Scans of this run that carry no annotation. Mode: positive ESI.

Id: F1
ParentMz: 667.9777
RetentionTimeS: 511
mz: [87.051, 99.084, 108.092, 115.080, 117.060, 117.096, 157.126, 175.136, 233.146, 233.178, 291.218, 313.204, 389.221, 389.253, 429.288, 447.259, 447.300, 505.298, 505.338, 563.341, 621.383, 622.387, 641.438, 641.946, 664.763, 665.099, 665.438, 665.774]
i: [147, 236, 143, 185, 308, 999, 227, 985, 143, 467, 183, 174, 190, 473, 159, 443, 254, 286, 158, 307, 289, 159, 223, 198, 324, 569, 504, 237]

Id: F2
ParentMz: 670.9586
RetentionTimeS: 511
mz: [87.050, 99.087, 108.091, 115.079, 117.060, 117.096, 133.091, 157.109, 157.123, 175.102, 175.136, 176.144, 233.178, 273.134, 313.203, 331.173, 331.208, 371.243, 389.215, 389.255, 447.258, 447.288, 505.317, 563.343, 621.388, 641.444, 641.943, 642.441]
i: [187, 257, 206, 333, 348, 999, 206, 353, 325, 236, 655, 222, 616, 185, 302, 228, 395, 351, 649, 589, 766, 543, 319, 600, 316, 549, 311, 297]

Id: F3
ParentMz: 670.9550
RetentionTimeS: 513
mz: [87.049, 99.085, 115.082, 117.058, 117.096, 157.127, 175.103, 175.136, 233.179, 313.202, 331.212, 371.240, 387.230, 389.213, 389.252, 390.260, 429.287, 447.264, 448.304, 505.304, 563.348, 564.348, 610.073, 610.405, 621.385, 641.433, 641.938, 669.422]
i: [354, 277, 211, 267, 999, 380, 166, 663, 241, 363, 379, 188, 163, 369, 424, 185, 184, 306, 155, 468, 287, 150, 157, 157, 271, 399, 179, 255]

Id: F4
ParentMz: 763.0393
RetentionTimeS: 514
mz: [87.049, 99.086, 103.045, 108.091, 115.080, 117.096, 157.106, 157.128, 175.137, 186.127, 215.148, 233.177, 249.139, 313.206, 331.211, 347.173, 389.253, 405.209, 447.293, 463.251, 505.335, 521.296, 579.332, 637.388, 695.415, 753.463, 759.508, 759.859]
i: [385, 296, 218, 158, 307, 999, 185, 353, 846, 110, 138, 342, 107, 178, 133, 157, 228, 140, 125, 126, 192, 203, 140, 144, 234, 153, 142, 123]

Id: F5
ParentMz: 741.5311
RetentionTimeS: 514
mz: [87.050, 99.086, 103.045, 108.089, 115.080, 117.096, 157.126, 175.138, 186.128, 205.110, 215.147, 233.179, 313.201, 331.211, 389.253, 419.225, 438.292, 447.298, 467.313, 477.269, 505.337, 535.316, 563.380, 621.429, 651.393, 679.464, 709.435, 737.502]
i: [177, 363, 215, 240, 172, 999, 387, 910, 253, 146, 163, 445, 180, 187, 229, 204, 187, 285, 189, 180, 146, 165, 202, 163, 194, 150, 214, 198]

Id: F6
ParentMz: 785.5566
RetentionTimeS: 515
mz: [87.049, 89.066, 99.086, 103.045, 108.091, 115.081, 117.096, 133.092, 137.112, 157.129, 158.079, 175.138, 186.126, 233.178, 235.124, 293.164, 333.156, 389.256, 447.296, 449.241, 505.338, 565.323, 621.420, 623.361, 681.404, 739.446, 781.528, 782.026]
i: [119, 110, 239, 145, 108, 147, 999, 137, 114, 163, 142, 746, 160, 263, 109, 109, 133, 179, 268, 119, 113, 123, 129, 179, 161, 210, 109, 265]

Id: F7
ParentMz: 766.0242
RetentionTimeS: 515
mz: [87.049, 99.086, 103.044, 108.091, 115.080, 117.097, 133.089, 157.109, 175.138, 186.127, 215.149, 233.177, 313.203, 347.171, 389.257, 405.209, 429.284, 447.298, 463.259, 505.333, 521.295, 579.339, 580.342, 621.423, 637.381, 695.423, 753.466, 754.467]
i: [150, 293, 197, 230, 241, 999, 164, 343, 739, 213, 131, 416, 248, 192, 385, 203, 172, 319, 255, 181, 231, 309, 128, 126, 279, 299, 288, 268]

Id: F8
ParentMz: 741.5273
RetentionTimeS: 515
mz: [87.050, 99.086, 103.044, 108.091, 115.080, 117.095, 147.070, 157.107, 157.127, 175.137, 186.126, 233.178, 313.202, 331.212, 361.186, 371.244, 389.253, 409.270, 419.226, 447.297, 477.271, 505.336, 535.307, 563.375, 593.354, 651.394, 679.458, 709.432]
i: [304, 389, 220, 238, 359, 999, 171, 250, 530, 780, 252, 523, 178, 239, 197, 190, 381, 192, 187, 314, 226, 297, 162, 224, 184, 159, 170, 299]

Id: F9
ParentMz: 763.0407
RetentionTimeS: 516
mz: [87.050, 99.086, 103.043, 108.091, 115.080, 117.096, 133.091, 137.111, 157.106, 157.127, 166.134, 175.138, 186.130, 191.098, 233.179, 313.200, 347.174, 389.254, 447.296, 521.289, 579.336, 637.387, 695.419, 753.459, 759.513, 759.862, 760.018, 760.188]
i: [228, 333, 221, 278, 487, 999, 213, 136, 192, 389, 178, 615, 244, 159, 371, 151, 180, 233, 178, 183, 150, 153, 171, 365, 505, 221, 265, 178]

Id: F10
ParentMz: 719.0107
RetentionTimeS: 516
mz: [87.049, 99.087, 103.044, 108.092, 115.080, 117.096, 137.109, 157.126, 161.083, 175.137, 186.127, 215.150, 233.179, 306.277, 313.202, 331.212, 375.198, 389.255, 433.241, 447.297, 491.284, 505.332, 549.326, 563.370, 607.367, 665.414, 666.414, 692.474]
i: [262, 330, 271, 205, 383, 999, 147, 315, 176, 874, 221, 200, 380, 165, 144, 198, 178, 245, 205, 173, 241, 143, 184, 139, 183, 283, 104, 109]

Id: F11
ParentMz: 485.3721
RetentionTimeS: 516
mz: [482.367, 483.270, 483.346]
i: [45, 57, 999]

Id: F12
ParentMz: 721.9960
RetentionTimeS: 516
mz: [81.036, 87.050, 99.085, 103.045, 108.092, 115.080, 117.096, 157.108, 157.127, 161.084, 175.136, 186.127, 233.181, 291.219, 313.202, 331.212, 371.244, 375.203, 389.252, 390.259, 433.243, 447.292, 491.283, 505.338, 549.322, 607.368, 608.371, 665.409]
i: [140, 253, 160, 201, 147, 209, 999, 339, 297, 134, 610, 375, 280, 121, 240, 204, 157, 224, 337, 145, 358, 255, 342, 239, 252, 260, 148, 250]

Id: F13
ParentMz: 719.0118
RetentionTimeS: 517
mz: [87.051, 99.086, 103.044, 108.092, 115.080, 117.096, 137.111, 157.110, 157.125, 161.085, 175.137, 179.101, 186.128, 233.178, 291.224, 313.199, 331.209, 375.202, 389.254, 433.241, 447.294, 491.283, 505.332, 549.327, 563.371, 607.362, 665.406, 666.418]
i: [205, 424, 192, 268, 347, 999, 162, 301, 364, 211, 870, 137, 243, 414, 225, 148, 176, 196, 243, 309, 344, 248, 173, 242, 158, 330, 284, 171]

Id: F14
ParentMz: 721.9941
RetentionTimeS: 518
mz: [87.049, 99.085, 103.043, 117.096, 133.090, 157.108, 157.125, 161.085, 175.137, 186.128, 233.180, 291.217, 313.203, 331.213, 371.243, 375.201, 389.248, 433.241, 434.246, 447.296, 491.286, 505.337, 549.329, 563.374, 607.365, 665.410, 666.416, 692.477]
i: [239, 194, 355, 961, 223, 346, 311, 172, 999, 471, 398, 142, 246, 245, 161, 251, 454, 426, 154, 376, 327, 237, 336, 231, 408, 331, 147, 228]

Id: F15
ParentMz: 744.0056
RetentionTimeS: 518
mz: [87.050, 99.087, 108.091, 115.080, 117.096, 157.108, 157.125, 175.138, 186.128, 233.179, 313.200, 331.212, 371.242, 389.250, 409.272, 438.289, 447.292, 477.271, 496.337, 505.338, 506.338, 563.377, 621.422, 622.420, 651.395, 679.463, 709.436, 737.497]
i: [163, 317, 177, 178, 999, 232, 354, 530, 389, 437, 171, 162, 227, 340, 278, 197, 539, 190, 167, 516, 162, 357, 189, 164, 187, 286, 160, 188]

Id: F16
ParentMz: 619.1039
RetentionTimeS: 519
mz: [87.049, 89.065, 99.086, 103.044, 115.081, 117.096, 133.090, 157.107, 157.128, 175.138, 177.118, 233.181, 313.201, 331.212, 368.210, 371.239, 389.255, 397.238, 437.235, 447.291, 491.317, 505.338, 513.316, 539.307, 540.008, 563.373, 597.348, 599.369]
i: [473, 305, 480, 256, 539, 999, 774, 316, 663, 955, 504, 398, 331, 318, 259, 356, 878, 343, 228, 451, 221, 433, 290, 393, 667, 471, 422, 212]

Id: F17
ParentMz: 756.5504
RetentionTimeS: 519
mz: [87.049, 89.067, 99.085, 108.092, 117.096, 131.075, 133.091, 157.108, 157.126, 175.136, 186.130, 233.180, 291.221, 313.204, 331.210, 389.254, 391.230, 447.295, 449.275, 460.302, 505.331, 507.312, 565.362, 623.399, 681.441, 739.481, 754.478, 754.983]
i: [187, 245, 431, 242, 999, 171, 271, 294, 441, 791, 342, 602, 196, 170, 180, 329, 160, 218, 180, 189, 396, 192, 214, 473, 368, 291, 173, 218]

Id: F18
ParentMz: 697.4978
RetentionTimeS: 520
mz: [87.049, 89.065, 99.086, 115.080, 117.058, 117.097, 133.090, 157.124, 175.101, 175.137, 177.112, 186.127, 188.107, 233.179, 255.162, 313.205, 331.180, 331.211, 389.219, 389.248, 447.263, 447.293, 505.320, 563.347, 621.386, 622.392, 670.454, 679.425]
i: [294, 157, 295, 356, 335, 999, 231, 319, 144, 737, 129, 190, 123, 383, 126, 185, 187, 123, 236, 208, 271, 247, 198, 332, 240, 148, 144, 294]

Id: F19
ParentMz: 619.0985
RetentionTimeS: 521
mz: [87.050, 99.086, 115.080, 117.096, 133.091, 157.107, 157.129, 175.138, 177.119, 186.127, 233.182, 234.182, 313.205, 331.209, 371.247, 389.253, 426.250, 447.297, 448.310, 477.996, 484.802, 505.333, 540.008, 558.013, 563.381, 571.360, 597.354, 600.379]
i: [383, 587, 392, 861, 523, 243, 353, 999, 714, 237, 423, 252, 318, 388, 355, 572, 261, 670, 324, 280, 377, 699, 699, 232, 370, 320, 379, 287]

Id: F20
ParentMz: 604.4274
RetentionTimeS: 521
mz: [89.064, 99.085, 115.079, 117.096, 131.078, 133.090, 157.127, 175.136, 177.116, 233.178, 255.159, 313.201, 331.214, 371.236, 389.259, 415.254, 433.263, 437.241, 447.292, 491.301, 495.279, 505.335, 506.339, 520.323, 520.831, 553.320, 563.382, 601.395]
i: [246, 203, 291, 999, 185, 337, 342, 620, 241, 343, 216, 290, 291, 184, 430, 169, 174, 311, 483, 214, 356, 390, 183, 211, 212, 412, 279, 172]

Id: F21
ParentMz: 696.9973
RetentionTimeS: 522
mz: [87.050, 99.087, 115.079, 117.060, 117.096, 118.099, 133.091, 157.109, 157.126, 175.102, 175.137, 186.129, 215.150, 233.177, 313.201, 331.176, 331.208, 389.219, 389.255, 447.263, 505.298, 505.330, 563.342, 564.355, 621.390, 670.458, 679.426, 693.488]
i: [178, 218, 146, 201, 999, 160, 135, 209, 287, 122, 556, 248, 116, 291, 186, 106, 122, 159, 231, 293, 171, 147, 263, 103, 250, 132, 151, 105]

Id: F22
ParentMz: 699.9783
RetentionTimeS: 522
mz: [81.037, 99.087, 115.081, 117.061, 117.097, 157.108, 157.125, 175.137, 186.129, 233.180, 255.159, 331.214, 371.243, 389.213, 389.255, 447.262, 447.296, 505.302, 505.332, 563.335, 564.347, 564.378, 621.390, 670.460, 670.958, 679.430, 680.429, 698.446]
i: [228, 209, 274, 519, 999, 203, 304, 962, 268, 455, 213, 321, 244, 465, 614, 487, 543, 399, 508, 412, 203, 199, 481, 219, 221, 521, 332, 229]

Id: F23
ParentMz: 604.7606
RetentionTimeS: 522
mz: [87.050, 89.065, 102.073, 108.090, 115.085, 117.096, 133.088, 175.138, 177.117, 233.176, 313.203, 331.212, 371.248, 389.253, 429.284, 433.259, 437.240, 445.276, 447.296, 448.297, 462.285, 495.278, 503.320, 505.338, 549.343, 553.321, 563.373, 601.374]
i: [296, 285, 165, 170, 169, 999, 350, 611, 186, 315, 424, 400, 345, 682, 170, 342, 553, 165, 621, 175, 208, 291, 249, 473, 255, 468, 351, 173]

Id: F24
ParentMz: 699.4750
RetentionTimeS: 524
mz: [87.050, 99.085, 115.078, 117.060, 117.096, 131.076, 133.091, 157.108, 157.127, 175.138, 186.129, 215.151, 233.179, 255.161, 313.202, 389.253, 447.261, 447.294, 448.299, 505.300, 563.342, 621.397, 622.386, 651.427, 670.457, 670.972, 679.425, 680.429]
i: [238, 189, 237, 377, 999, 168, 308, 448, 330, 782, 324, 154, 613, 184, 250, 546, 585, 426, 177, 475, 266, 299, 166, 168, 209, 156, 429, 184]

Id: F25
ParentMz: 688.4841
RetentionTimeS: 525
mz: [59.058, 87.050, 99.086, 108.091, 115.081, 117.058, 117.096, 133.090, 157.126, 175.138, 177.116, 233.178, 313.203, 331.211, 389.251, 390.263, 447.260, 491.319, 505.301, 505.336, 563.350, 607.410, 621.371, 629.763, 679.426, 684.792, 685.120, 685.468]
i: [161, 205, 268, 187, 330, 261, 999, 159, 275, 760, 145, 585, 200, 180, 349, 146, 330, 192, 229, 261, 284, 190, 203, 193, 296, 169, 286, 288]

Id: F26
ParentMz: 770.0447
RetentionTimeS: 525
mz: [87.051, 99.085, 103.044, 108.091, 115.081, 117.095, 137.112, 147.071, 157.108, 157.128, 175.138, 186.129, 205.112, 233.178, 291.219, 361.184, 389.255, 447.293, 477.269, 505.337, 535.310, 563.378, 593.352, 651.396, 652.398, 709.436, 767.492, 768.479]
i: [249, 310, 272, 169, 433, 999, 185, 175, 353, 457, 888, 316, 230, 523, 178, 176, 274, 271, 256, 191, 155, 155, 245, 281, 160, 313, 304, 155]

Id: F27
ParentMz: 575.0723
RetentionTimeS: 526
mz: [89.065, 99.086, 115.080, 117.097, 131.074, 133.089, 144.081, 157.129, 175.139, 186.128, 206.144, 233.178, 255.160, 313.203, 331.215, 349.187, 371.242, 387.244, 389.254, 447.289, 448.299, 466.274, 503.320, 505.332, 505.820, 523.311, 524.309, 563.377]
i: [221, 302, 263, 440, 184, 589, 180, 269, 295, 171, 149, 235, 207, 228, 302, 430, 320, 195, 999, 559, 276, 156, 163, 534, 209, 320, 237, 175]

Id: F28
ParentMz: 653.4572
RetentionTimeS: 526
mz: [87.048, 89.065, 99.086, 103.041, 108.093, 117.096, 133.092, 144.081, 157.126, 175.138, 177.117, 233.178, 349.191, 389.252, 391.229, 419.261, 437.239, 447.295, 505.333, 537.326, 563.379, 567.340, 595.406, 623.405, 625.373, 637.416, 650.417, 651.423]
i: [432, 643, 480, 227, 336, 999, 862, 235, 285, 906, 452, 430, 237, 492, 219, 267, 215, 555, 545, 221, 251, 247, 247, 225, 249, 277, 372, 295]

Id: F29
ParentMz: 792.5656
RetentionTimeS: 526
mz: [87.051, 99.086, 103.044, 108.090, 115.082, 117.096, 137.112, 157.109, 157.126, 166.133, 175.137, 186.129, 215.154, 215.168, 233.178, 291.220, 313.201, 389.249, 405.213, 447.289, 463.256, 496.334, 505.335, 521.293, 563.387, 637.381, 695.424, 753.462]
i: [298, 157, 176, 155, 250, 999, 212, 169, 368, 103, 719, 191, 126, 141, 409, 112, 134, 143, 110, 162, 118, 124, 227, 119, 112, 153, 189, 236]

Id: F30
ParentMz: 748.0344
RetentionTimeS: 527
mz: [87.050, 99.086, 103.045, 108.090, 115.080, 117.097, 157.109, 157.126, 161.086, 175.136, 186.128, 233.179, 313.202, 331.215, 375.202, 389.253, 433.247, 447.296, 491.284, 505.337, 549.328, 607.367, 665.410, 723.449, 744.845, 745.182, 745.517, 745.849]
i: [301, 403, 350, 308, 405, 858, 290, 404, 164, 823, 261, 346, 190, 222, 163, 293, 198, 339, 287, 200, 232, 217, 236, 276, 720, 999, 670, 478]

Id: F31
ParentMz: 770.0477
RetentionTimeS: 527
mz: [99.086, 103.043, 108.091, 115.081, 117.096, 147.071, 157.108, 157.126, 172.092, 175.137, 186.129, 205.113, 233.178, 291.219, 313.201, 331.208, 361.183, 389.253, 419.225, 447.299, 477.269, 535.311, 563.379, 593.349, 651.395, 709.441, 766.520, 767.478]
i: [498, 420, 227, 249, 999, 168, 340, 347, 127, 799, 198, 156, 471, 168, 180, 191, 209, 445, 160, 263, 193, 136, 144, 201, 340, 241, 218, 360]

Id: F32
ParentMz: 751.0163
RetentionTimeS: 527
mz: [99.086, 103.045, 108.091, 115.080, 117.096, 157.109, 157.126, 161.086, 175.137, 179.102, 186.128, 233.179, 313.203, 389.252, 433.240, 447.297, 491.288, 505.340, 549.323, 563.378, 607.368, 621.422, 665.409, 723.453, 747.480, 747.822, 748.153, 748.488]
i: [315, 443, 299, 255, 999, 326, 363, 208, 741, 224, 406, 477, 211, 416, 305, 535, 506, 355, 337, 211, 405, 239, 440, 506, 473, 723, 442, 301]

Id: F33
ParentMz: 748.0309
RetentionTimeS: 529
mz: [87.049, 99.086, 103.043, 108.090, 115.080, 117.096, 133.090, 157.107, 157.127, 175.137, 186.127, 233.178, 313.201, 375.204, 389.253, 433.245, 447.294, 491.282, 505.334, 563.375, 607.367, 665.411, 723.456, 744.843, 745.183, 745.513, 745.849, 746.192]
i: [110, 251, 146, 121, 155, 759, 125, 174, 409, 652, 156, 385, 217, 179, 314, 200, 215, 161, 117, 168, 254, 160, 187, 859, 999, 918, 307, 156]

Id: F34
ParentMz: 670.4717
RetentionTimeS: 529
mz: [87.049, 99.086, 108.087, 115.080, 117.095, 133.093, 157.110, 175.137, 186.128, 233.177, 296.159, 313.205, 331.212, 371.245, 389.253, 390.257, 429.286, 447.293, 448.301, 505.336, 506.340, 561.365, 563.379, 564.380, 610.078, 619.398, 621.417, 622.431]
i: [153, 278, 126, 244, 999, 164, 332, 617, 254, 389, 119, 220, 382, 197, 723, 223, 175, 827, 201, 755, 281, 113, 573, 230, 118, 138, 427, 161]

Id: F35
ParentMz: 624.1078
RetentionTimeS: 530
mz: [87.049, 89.064, 99.086, 103.044, 115.080, 117.096, 133.092, 157.126, 175.138, 177.118, 197.119, 233.178, 313.199, 331.215, 375.239, 389.250, 429.283, 447.293, 451.211, 475.994, 477.993, 505.330, 535.346, 540.004, 558.021, 563.375, 621.426, 622.030]
i: [52, 32, 90, 28, 100, 173, 88, 42, 138, 79, 36, 70, 43, 30, 30, 70, 36, 80, 34, 27, 37, 47, 30, 97, 38, 54, 70, 999]

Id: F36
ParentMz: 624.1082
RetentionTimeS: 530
mz: [87.051, 89.065, 99.085, 115.080, 117.097, 133.091, 157.107, 157.127, 175.137, 177.116, 210.119, 233.178, 313.201, 371.246, 389.253, 429.291, 433.274, 447.292, 491.307, 495.278, 505.331, 540.010, 549.348, 553.318, 558.014, 611.358, 621.420, 622.030]
i: [49, 67, 51, 53, 153, 103, 42, 68, 126, 88, 37, 62, 37, 68, 98, 39, 48, 104, 50, 60, 76, 77, 54, 61, 38, 64, 105, 999]

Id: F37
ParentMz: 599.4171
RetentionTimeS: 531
mz: [99.085, 103.043, 115.080, 117.096, 133.090, 157.128, 175.137, 233.178, 255.163, 291.217, 313.201, 331.209, 363.165, 367.200, 389.253, 421.205, 447.286, 479.250, 483.291, 505.334, 506.344, 537.288, 563.379, 595.330, 596.058, 596.393, 596.729, 597.064]
i: [248, 220, 268, 999, 350, 331, 427, 218, 149, 166, 239, 172, 324, 145, 389, 173, 290, 194, 177, 250, 145, 145, 203, 255, 532, 831, 579, 172]

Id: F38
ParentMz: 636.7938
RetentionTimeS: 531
mz: [87.049, 99.086, 115.079, 117.096, 133.092, 157.129, 166.095, 175.139, 233.182, 313.202, 331.212, 371.241, 389.253, 447.295, 448.295, 459.279, 481.261, 505.336, 539.304, 563.381, 571.364, 597.341, 610.721, 621.417, 622.420, 633.713, 634.738, 635.077]
i: [150, 244, 163, 999, 400, 259, 152, 449, 210, 187, 239, 186, 864, 436, 137, 135, 280, 330, 173, 343, 175, 223, 161, 248, 139, 181, 225, 181]

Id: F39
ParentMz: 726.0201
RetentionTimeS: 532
mz: [87.050, 99.086, 108.090, 115.080, 117.059, 117.096, 133.089, 137.110, 157.108, 157.127, 175.138, 176.139, 186.125, 215.147, 233.178, 291.217, 313.201, 389.221, 389.255, 447.260, 447.292, 505.304, 505.335, 563.341, 621.390, 679.422, 699.481, 722.789]
i: [196, 265, 224, 493, 348, 999, 151, 135, 200, 430, 631, 137, 313, 125, 522, 136, 154, 261, 422, 253, 250, 279, 440, 202, 180, 240, 119, 120]

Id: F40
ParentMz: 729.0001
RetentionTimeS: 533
mz: [87.050, 89.066, 99.087, 108.091, 115.080, 117.058, 117.096, 137.112, 157.106, 157.127, 166.133, 175.103, 175.138, 186.129, 233.178, 255.160, 313.205, 331.190, 331.210, 389.252, 447.260, 447.297, 505.338, 563.344, 563.378, 621.388, 679.424, 680.431]
i: [179, 108, 262, 347, 181, 160, 999, 197, 186, 236, 122, 137, 679, 210, 440, 110, 190, 112, 126, 425, 275, 493, 357, 198, 198, 251, 284, 130]

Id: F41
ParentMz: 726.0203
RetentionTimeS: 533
mz: [59.058, 87.049, 99.085, 108.091, 115.081, 117.060, 117.096, 118.099, 133.091, 157.108, 157.126, 175.137, 186.128, 215.169, 233.148, 233.180, 291.220, 313.201, 331.206, 371.240, 389.251, 447.255, 447.294, 505.303, 563.346, 621.389, 679.432, 723.471]
i: [107, 228, 394, 355, 284, 271, 999, 134, 128, 211, 395, 619, 218, 112, 114, 420, 113, 129, 111, 116, 210, 194, 287, 263, 154, 271, 238, 105]

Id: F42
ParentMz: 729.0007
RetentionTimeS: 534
mz: [87.050, 99.085, 108.091, 115.081, 117.059, 117.096, 133.091, 137.112, 157.125, 166.132, 175.137, 186.128, 233.179, 291.221, 313.198, 331.214, 389.251, 429.284, 447.258, 447.296, 505.311, 563.343, 563.373, 621.386, 622.391, 679.426, 699.482, 727.476]
i: [167, 508, 387, 455, 309, 960, 188, 200, 557, 198, 999, 428, 487, 177, 154, 187, 533, 180, 373, 602, 364, 352, 292, 291, 176, 314, 166, 177]

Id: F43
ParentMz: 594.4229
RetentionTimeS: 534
mz: [87.049, 89.066, 99.086, 108.093, 115.080, 117.095, 133.091, 157.127, 166.094, 175.135, 177.117, 233.178, 291.218, 313.203, 331.211, 349.187, 360.216, 389.251, 407.227, 418.267, 445.277, 447.291, 448.296, 505.332, 563.377, 581.349, 582.360, 592.378]
i: [150, 289, 151, 162, 274, 999, 376, 265, 173, 413, 297, 349, 133, 207, 306, 429, 217, 491, 173, 161, 135, 617, 261, 719, 377, 268, 157, 141]

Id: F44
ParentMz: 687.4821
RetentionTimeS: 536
mz: [87.050, 89.067, 99.086, 103.045, 108.092, 115.083, 117.096, 133.091, 144.081, 157.125, 175.137, 177.117, 233.178, 371.235, 389.255, 429.281, 447.295, 448.293, 491.319, 505.343, 550.356, 563.378, 579.383, 621.417, 629.422, 629.753, 655.390, 679.457]
i: [390, 414, 424, 209, 274, 471, 999, 901, 274, 545, 940, 346, 658, 205, 306, 204, 513, 193, 215, 316, 195, 473, 240, 299, 424, 266, 282, 197]

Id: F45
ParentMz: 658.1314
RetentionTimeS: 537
mz: [87.051, 89.065, 99.084, 108.092, 115.081, 117.096, 131.074, 133.091, 157.126, 175.136, 177.117, 233.177, 371.241, 389.250, 419.262, 435.260, 447.295, 463.292, 477.306, 505.332, 535.348, 563.380, 579.370, 609.385, 621.418, 637.411, 639.392, 655.434]
i: [233, 316, 348, 175, 411, 999, 161, 819, 488, 514, 348, 411, 185, 474, 196, 253, 355, 222, 189, 301, 165, 187, 187, 239, 299, 221, 169, 178]

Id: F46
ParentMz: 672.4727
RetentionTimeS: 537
mz: [87.049, 89.065, 99.087, 103.046, 115.081, 117.096, 133.090, 157.129, 175.138, 177.116, 233.177, 291.213, 331.212, 349.186, 389.254, 447.294, 477.297, 491.321, 505.326, 565.353, 567.338, 621.413, 639.386, 669.444, 669.756, 669.943, 670.457, 670.959]
i: [87, 102, 176, 90, 166, 373, 265, 194, 201, 130, 188, 79, 83, 110, 127, 96, 68, 71, 101, 81, 74, 67, 75, 203, 67, 96, 999, 575]

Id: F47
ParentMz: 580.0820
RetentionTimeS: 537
mz: [87.051, 89.064, 99.086, 115.078, 117.096, 133.092, 157.125, 175.140, 299.143, 305.160, 313.202, 331.217, 349.190, 371.243, 389.254, 390.255, 421.232, 447.294, 448.297, 454.289, 479.281, 483.306, 503.323, 505.333, 512.325, 537.331, 541.351, 563.370]
i: [247, 166, 193, 190, 999, 382, 199, 384, 604, 305, 268, 228, 166, 237, 614, 165, 166, 736, 285, 202, 244, 217, 176, 604, 392, 296, 299, 336]

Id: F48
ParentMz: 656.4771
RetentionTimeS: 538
mz: [87.051, 89.065, 99.087, 103.080, 108.091, 115.079, 117.096, 133.090, 144.082, 147.107, 157.126, 175.136, 177.117, 233.179, 349.192, 389.257, 447.289, 477.301, 491.319, 505.335, 563.377, 579.373, 621.415, 623.394, 637.413, 651.432, 654.082, 654.421]
i: [190, 298, 380, 162, 210, 223, 999, 577, 168, 143, 153, 443, 175, 317, 140, 210, 281, 190, 199, 190, 159, 195, 140, 212, 193, 159, 140, 150]

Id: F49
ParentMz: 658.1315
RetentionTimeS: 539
mz: [87.050, 99.085, 103.043, 108.090, 115.080, 117.096, 133.091, 157.127, 175.136, 177.116, 188.107, 233.178, 255.158, 313.204, 349.194, 371.233, 377.212, 389.254, 429.289, 433.288, 447.293, 505.339, 563.375, 621.423, 651.427, 654.770, 655.396, 656.420]
i: [347, 388, 225, 266, 523, 999, 950, 679, 703, 526, 183, 416, 167, 235, 175, 185, 190, 579, 169, 190, 456, 392, 325, 301, 206, 227, 182, 180]

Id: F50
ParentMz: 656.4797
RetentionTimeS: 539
mz: [81.037, 87.049, 89.065, 99.086, 115.080, 117.096, 133.091, 144.082, 157.127, 166.093, 175.136, 177.115, 233.178, 363.202, 371.243, 389.253, 447.296, 481.259, 505.333, 551.342, 563.377, 597.347, 607.389, 609.373, 621.425, 653.405, 654.430, 654.750]
i: [226, 468, 340, 299, 390, 999, 665, 187, 395, 204, 896, 387, 607, 221, 168, 370, 317, 171, 422, 169, 357, 185, 188, 230, 218, 185, 266, 411]

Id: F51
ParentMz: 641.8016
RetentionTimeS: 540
mz: [87.050, 89.066, 99.086, 115.079, 117.095, 133.089, 144.081, 157.127, 175.137, 177.115, 233.177, 331.214, 371.235, 389.247, 419.252, 433.270, 447.290, 491.315, 495.284, 505.334, 523.307, 553.321, 563.372, 621.419, 638.715, 639.409, 639.739, 640.068]
i: [362, 397, 322, 244, 999, 614, 182, 337, 533, 274, 403, 330, 281, 310, 197, 164, 310, 254, 165, 355, 190, 186, 298, 191, 176, 352, 244, 249]

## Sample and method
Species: Mus musculus
MS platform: impact
Latitude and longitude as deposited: 32.84 N, 117.26 W
Material: feces
Method: LC-MS C18 positive ESI, maXis Impact
Health: Chagas disease (infected)
Infection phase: post
Treatment: Trypanosoma cruzi infection (CL+Luc)
Time: day 7 post-infection
Extract: 50% methanol
Accession: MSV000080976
